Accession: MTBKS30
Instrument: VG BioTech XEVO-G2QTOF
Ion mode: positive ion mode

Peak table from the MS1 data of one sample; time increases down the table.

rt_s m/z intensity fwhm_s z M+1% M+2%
274 155.106 1.6e2 2 - - -
274 405.132 1.4e2 1 - - -
274 169.977 3.6e2 11 - - -
274 551.233 1.6e2 2 - - -
274 834.271 1.4e2 2 - - -
274 197.115 1.4e2 3 - - -
274 920.488 1.2e2 2 - - -
274 158.000 1.6e2 2 - - -
274 213.147 1.3e2 1 - - -
274 190.961 1.3e2 2 - - -
274 171.993 2.7e2 6 - - -
274 195.135 1.8e2 1 - - -
274 149.931 1.7e2 1 - - -
274 237.145 1.2e2 1 - - -
274 583.230 1.9e2 2 - - -
275 163.038 2.4e2 1 - - -
275 159.065 1.4e2 5 - - -
275 443.307 1.3e2 5 - - -
275 190.958 2.0e2 3 - - -
275 90.508 1.2e2 7 - - -
276 286.643 2.4e2 4 - - -
277 277.633 1.6e2 4 - - -
278 505.200 1.3e2 3 - - -
278 404.190 1.2e2 4 - - -
278 777.255 2.6e2 6 1 53 -
278 169.091 1.6e2 2 - - -
278 794.341 1.4e2 3 - - -
279 243.083 2.9e2 3 - - -
279 777.240 2.5e2 4 - - -
279 451.249 1.6e2 2 - - -
279 169.084 2.8e2 5 - - -
279 163.041 1.9e2 5 - - -
279 199.987 1.3e2 6 - - -
279 630.203 1.9e2 2 - - -
279 777.276 1.4e2 1 - - -
279 572.267 1.3e2 3 - - -
279 184.986 1.3e2 5 - - -
279 649.232 1.3e2 1 - - -
280 169.979 2.7e2 2 - - -
280 193.124 1.5e2 1 - - -
280 182.991 1.3e2 1 - - -
280 243.091 3.3e2 2 - - -
280 153.126 2.2e2 2 - - -
280 141.957 1.6e2 3 - - -
280 90.504 1.5e2 1 - - -
280 159.963 1.4e2 3 - - -
280 202.951 1.4e2 1 - - -
280 592.289 3.3e2 2 - - -
280 325.115 3.2e2 3 - - -
280 253.146 1.3e2 2 - - -
280 148.060 1.2e2 1 - - -
280 127.039 1.2e2 2 - - -
280 157.998 2.2e2 1 - - -
280 141.089 1.4e2 3 - - -
280 89.506 1.3e2 2 - - -
280 851.293 1.3e2 2 - - -
280 580.387 1.8e2 2 - - -
280 147.931 1.5e2 5 - - -
281 742.444 3.5e2 3 - - -
281 459.298 1.3e2 2 - - -
281 435.145 1.3e2 1 - - -
281 163.060 1.1e2 4 - - -
281 128.951 3.2e2 2 - - -
281 197.151 1.4e2 3 - - -
281 169.081 1.2e2 1 - - -
281 325.110 2.3e2 3 - - -
281 158.002 2.3e2 1 - - -
281 182.985 1.7e2 4 - - -
281 195.137 1.5e2 3 - - -
281 139.989 1.1e2 3 - - -
282 737.353 3.0e2 1 - - -
282 197.118 1.2e2 2 - - -
282 834.290 2.3e2 1 - - -
282 243.085 1.5e2 1 - - -
282 435.251 1.9e2 3 - - -
282 737.313 1.4e2 1 - - -
282 590.281 3.0e2 1 - - -
282 741.462 2.6e2 1 - - -
282 154.989 2.4e2 9 - - -
282 125.096 2.2e2 4 - - -
282 211.133 2.1e2 2 - - -
282 441.297 2.0e2 3 - - -
282 253.145 1.5e2 1 - - -
282 345.236 1.2e2 2 - - -
282 181.123 1.1e2 5 - - -
282 453.263 2.1e2 3 - - -
282 737.339 1.9e2 2 - - -
282 123.117 1.8e2 1 - - -
282 738.338 1.5e2 3 - - -
282 175.145 1.3e2 3 - - -
282 365.133 1.8e2 1 - - -
282 163.039 1.5e2 2 - - -
282 567.221 1.2e2 1 - - -
283 834.262 1.7e2 2 - - -
283 534.231 1.4e2 2 - - -
283 175.152 1.3e2 2 - - -
283 143.067 1.2e2 2 - - -
283 567.235 1.6e2 2 - - -
283 143.072 1.5e2 1 - - -
283 552.251 1.2e2 2 - - -
283 834.279 3.0e2 1 1 29 -
283 128.946 2.3e2 1 - - -
283 102.033 1.6e2 1 - - -
283 327.225 1.1e2 1 - - -
283 533.220 3.7e2 2 - - -
283 407.266 3.3e2 2 - - -
283 224.163 1.6e2 2 - - -
283 197.115 1.6e2 1 - - -
283 202.953 1.4e2 1 - - -
283 125.099 1.9e2 1 - - -
283 365.140 1.9e2 1 - - -
283 199.988 1.6e2 2 - - -
284 421.187 2.4e2 3 - - -
284 502.267 2.2e2 1 - - -
284 142.123 2.1e2 2 - - -
284 737.320 2.0e2 1 - - -
284 630.200 1.2e2 1 - - -
284 165.128 2.2e2 3 - - -
284 325.115 1.9e2 1 - - -
284 440.189 1.3e2 1 - - -
284 147.116 1.8e2 1 - - -
284 741.445 1.4e2 1 - - -
284 141.090 1.2e2 2 - - -
284 139.113 1.2e2 3 - - -
284 133.101 3.4e2 4 - - -
284 495.153 2.3e2 1 - - -
284 458.216 2.3e2 1 - - -
284 123.117 1.6e2 1 - - -
284 495.179 1.5e2 2 - - -
285 171.147 2.0e2 1 - - -
285 182.962 1.6e2 2 - - -
285 610.305 1.6e2 2 - - -
285 778.259 1.3e2 3 - - -
285 458.206 2.4e2 3 - - -
285 142.120 2.1e2 1 - - -
285 89.507 1.7e2 2 - - -
285 495.166 1.8e2 1 - - -
285 143.106 1.7e2 1 - - -
285 199.987 1.7e2 5 - - -
285 183.140 1.3e2 1 - - -
285 158.003 1.3e2 3 - - -
285 139.107 1.2e2 2 - - -
285 182.986 1.6e2 2 - - -
285 495.142 1.2e2 2 - - -
286 171.989 2.6e2 1 - - -
286 211.163 1.6e2 3 - - -
286 590.283 1.4e2 2 - - -
286 128.952 3.0e2 2 - - -
286 154.995 1.2e2 2 - - -
286 239.173 1.2e2 1 - - -
286 681.313 2.6e2 4 - - -
286 777.259 2.4e2 2 1 48 -
286 454.261 1.7e2 2 - - -
286 113.019 1.3e2 2 - - -
287 648.214 2.2e2 1 - - -
287 211.135 1.7e2 2 - - -
287 139.111 1.6e2 1 - - -
287 211.170 1.3e2 2 - - -
287 125.060 1.2e2 1 - - -
287 455.268 1.2e2 1 - - -
287 459.306 1.6e2 1 - - -
287 139.987 1.6e2 1 - - -
287 441.289 1.6e2 2 - - -
287 237.147 1.5e2 1 - - -
287 835.293 1.4e2 1 - - -
287 664.300 1.3e2 1 - - -
287 193.160 1.1e2 6 - - -
287 171.993 2.5e2 2 - - -
287 608.307 2.1e2 3 - - -
287 151.072 1.6e2 3 - - -
287 459.285 1.3e2 2 - - -
287 142.122 1.7e2 5 - - -
287 741.435 1.7e2 4 - - -
287 471.276 2.8e2 4 - - -
287 157.123 1.2e2 3 - - -
288 130.968 3.7e2 1 - - -
288 125.095 2.7e2 5 - - -
288 471.268 2.7e2 3 - - -
288 182.982 1.3e2 3 - - -
288 427.166 1.2e2 2 - - -
288 90.507 1.2e2 4 - - -
288 155.110 1.6e2 3 - - -
289 187.102 1.3e2 3 - - -
290 184.986 2.0e2 3 - - -
290 151.097 1.6e2 1 - - -
290 191.141 2.6e2 2 - - -
290 182.987 1.6e2 3 - - -
290 158.000 1.6e2 2 - - -
290 111.519 1.3e2 3 - - -
290 195.991 1.2e2 1 - - -
290 169.118 1.4e2 1 - - -
290 224.167 1.3e2 1 - - -
290 229.144 1.2e2 2 - - -
291 191.147 2.8e2 0 - - -
291 423.290 1.9e2 2 - - -
291 127.039 1.3e2 4 - - -
291 457.200 1.2e2 1 - - -
291 439.196 3.2e2 2 - - -
291 245.112 1.6e2 2 - - -
291 405.280 1.5e2 1 - - -
291 625.295 1.4e2 4 - - -
291 834.272 1.4e2 2 - - -
291 309.226 1.4e2 2 - - -
291 209.149 1.3e2 2 - - -
291 345.240 1.3e2 1 - - -
291 574.287 1.7e2 2 - - -
291 457.215 1.7e2 3 - - -
291 197.113 1.5e2 1 - - -
291 551.237 1.4e2 3 - - -
291 441.299 3.3e2 4 - - -
291 128.950 2.7e2 1 - - -
291 169.978 2.6e2 1 - - -
291 212.169 1.8e2 2 - - -
291 569.257 1.8e2 1 - - -
292 171.993 2.1e2 2 - - -
292 610.291 1.4e2 2 - - -
292 119.084 1.4e2 4 - - -
292 143.104 1.2e2 1 - - -
292 175.147 2.0e2 3 - - -
292 155.106 1.5e2 3 - - -
292 608.278 1.4e2 3 - - -
292 102.034 1.2e2 2 - - -
292 213.150 3.1e2 2 - - -
292 135.116 2.5e2 3 - - -
292 551.226 1.6e2 4 - - -
292 190.958 1.6e2 2 - - -
292 139.988 1.4e2 3 - - -
293 175.152 1.6e2 4 - - -
293 648.226 1.3e2 1 - - -
293 505.199 2.1e2 3 - - -
293 109.101 1.7e2 3 - - -
294 188.958 1.5e2 2 - - -
294 130.008 1.3e2 2 - - -
294 484.269 2.1e2 3 - - -
294 434.360 2.1e2 2 - - -
294 139.109 1.4e2 2 - - -
294 90.505 1.3e2 1 - - -
294 428.199 1.7e2 1 - - -
295 574.280 1.2e2 2 - - -
295 428.210 2.4e2 1 - - -
295 509.185 1.8e2 1 - - -
295 810.363 3.0e2 1 1 36 -
295 195.139 2.5e2 1 - - -
295 158.001 2.0e2 1 - - -
295 90.507 1.7e2 1 - - -
295 405.273 2.3e2 1 - - -
295 592.281 2.1e2 2 - - -
295 173.153 1.9e2 3 - - -
295 434.369 1.8e2 1 - - -
295 163.037 1.4e2 2 - - -
295 193.163 1.4e2 1 - - -
295 199.988 1.2e2 4 - - -
295 469.264 1.7e2 2 - - -
295 142.122 3.2e2 2 - - -
295 345.236 2.0e2 2 - - -
295 309.208 1.8e2 1 - - -
295 149.928 1.6e2 3 - - -
295 565.199 1.5e2 1 - - -
296 182.984 2.0e2 8 - - -
296 171.992 1.8e2 2 - - -
296 442.296 1.6e2 1 - - -
296 251.180 1.3e2 1 - - -
296 128.950 2.4e2 2 - - -
296 197.115 1.6e2 1 - - -
296 163.041 1.8e2 5 - - -
296 283.167 1.4e2 2 - - -
296 224.162 1.3e2 5 - - -
296 677.335 1.3e2 1 - - -
296 441.269 1.2e2 1 - - -
296 309.214 1.4e2 2 - - -
297 191.143 1.7e2 2 - - -
297 792.316 2.3e2 5 - - -
297 793.329 2.3e2 4 - - -
297 424.653 1.5e2 4 - - -
298 794.344 3.0e2 5 - - -
298 387.666 2.5e2 5 - - -
298 636.295 1.9e2 5 - - -
298 303.636 1.4e2 4 - - -
298 267.171 1.2e2 3 - - -
300 309.220 3.3e2 5 1 20 -
300 551.223 3.0e2 5 - - -
300 796.364 2.3e2 3 - - -
300 139.988 1.6e2 4 - - -
300 125.059 1.6e2 4 - - -
300 369.647 1.2e2 4 - - -
301 127.038 1.7e2 5 - - -
301 453.262 1.6e2 3 - - -
301 327.236 3.7e2 5 - - -
301 459.312 1.9e2 5 - - -
301 123.080 1.4e2 7 - - -
301 141.091 1.2e2 5 - - -
301 608.293 3.5e2 4 - - -
301 423.289 3.4e2 4 - - -
301 171.989 1.5e2 7 - - -
301 225.150 1.5e2 3 - - -
302 839.324 1.7e2 1 - - -
302 125.098 1.2e2 3 - - -
302 153.127 2.2e2 3 - - -
302 163.039 1.7e2 2 - - -
302 223.989 1.2e2 5 - - -
302 186.960 1.6e2 1 - - -
303 184.985 2.2e2 2 - - -
303 211.134 1.8e2 2 - - -
303 574.275 1.5e2 1 - - -
303 188.958 1.1e2 2 - - -
303 186.956 3.0e2 1 - - -
303 171.147 2.5e2 3 - - -
303 608.301 2.5e2 6 - - -
303 236.144 1.5e2 3 - - -
303 737.329 2.2e2 1 - - -
303 453.272 1.3e2 2 - - -
303 583.217 1.1e2 3 - - -
303 405.277 1.7e2 2 - - -
303 169.121 1.7e2 3 - - -
303 195.139 1.7e2 1 - - -
303 147.928 1.6e2 3 - - -
303 534.208 1.4e2 1 - - -
303 191.145 1.3e2 2 - - -
304 590.279 3.4e2 2 - - -
304 551.242 2.6e2 6 - - -
304 647.305 2.6e2 2 - - -
304 794.352 3.2e2 1 1 52 14
304 737.337 1.5e2 1 - - -
304 143.107 1.2e2 2 - - -
304 459.309 1.3e2 2 - - -
304 592.284 1.3e2 3 - - -
304 675.338 1.1e2 2 - - -
304 739.342 2.1e2 3 - - -
304 591.270 1.6e2 1 - - -
304 569.236 1.3e2 2 - - -
304 422.194 2.2e2 3 - - -
304 552.229 2.1e2 1 - - -
304 113.963 2.0e2 1 - - -
304 381.132 1.7e2 2 - - -
304 171.996 1.5e2 3 - - -
304 422.206 2.6e2 2 - - -
304 469.258 2.5e2 1 - - -
304 171.142 1.6e2 3 - - -
304 130.007 1.2e2 1 - - -
304 111.521 1.2e2 4 - - -
305 810.375 1.9e2 2 - - -
305 155.102 1.5e2 1 - - -
305 794.367 1.3e2 1 - - -
305 568.226 1.3e2 2 - - -
305 435.244 1.6e2 1 - - -
305 428.208 1.2e2 1 - - -
305 381.138 2.3e2 2 - - -
305 90.503 1.3e2 1 - - -
305 811.353 1.2e2 1 - - -
305 592.298 1.2e2 1 - - -
305 569.244 2.2e2 2 - - -
305 139.113 1.9e2 4 - - -
305 190.961 1.2e2 2 - - -
305 89.505 1.2e2 10 - - -
306 186.957 2.7e2 1 - - -
306 181.121 1.5e2 2 - - -
306 199.988 1.4e2 2 - - -
306 130.009 1.3e2 1 - - -
306 574.277 1.2e2 2 - - -
306 125.095 2.8e2 1 - - -
306 607.141 1.6e2 1 - - -
306 163.043 1.3e2 1 - - -
306 169.976 3.6e2 2 - - -
306 567.221 3.4e2 3 - - -
306 123.080 2.1e2 1 - - -
306 171.992 2.0e2 3 - - -
306 211.130 1.6e2 2 - - -
306 142.126 1.3e2 1 - - -
306 153.126 1.8e2 2 - - -
306 163.033 1.6e2 1 - - -
306 381.141 1.2e2 1 - - -
307 128.950 3.0e2 2 - - -
307 308.093 1.6e2 1 - - -
307 225.145 1.4e2 2 - - -
307 509.188 1.2e2 1 - - -
307 533.216 3.1e2 1 - - -
307 183.137 1.1e2 1 - - -
307 551.237 1.6e2 1 - - -
307 549.201 1.4e2 1 - - -
307 549.235 1.3e2 2 - - -
307 195.137 2.0e2 3 - - -
307 111.984 1.8e2 1 - - -
307 102.032 1.3e2 1 - - -
308 182.984 1.3e2 3 - - -
308 188.958 1.2e2 2 - - -
308 186.956 2.9e2 5 - - -
308 142.121 1.8e2 2 - - -
308 182.989 1.5e2 2 - - -
308 810.345 1.5e2 1 - - -
308 193.121 1.2e2 2 - - -
308 237.128 3.4e2 2 - - -
308 171.147 1.9e2 2 - - -
308 113.964 1.7e2 1 - - -
308 345.305 1.2e2 3 - - -
308 111.522 1.7e2 2 - - -
308 102.035 1.3e2 1 - - -
308 110.022 3.1e2 2 - - -
308 149.930 1.8e2 4 - - -
309 423.286 2.8e2 1 - - -
309 441.298 2.4e2 2 - - -
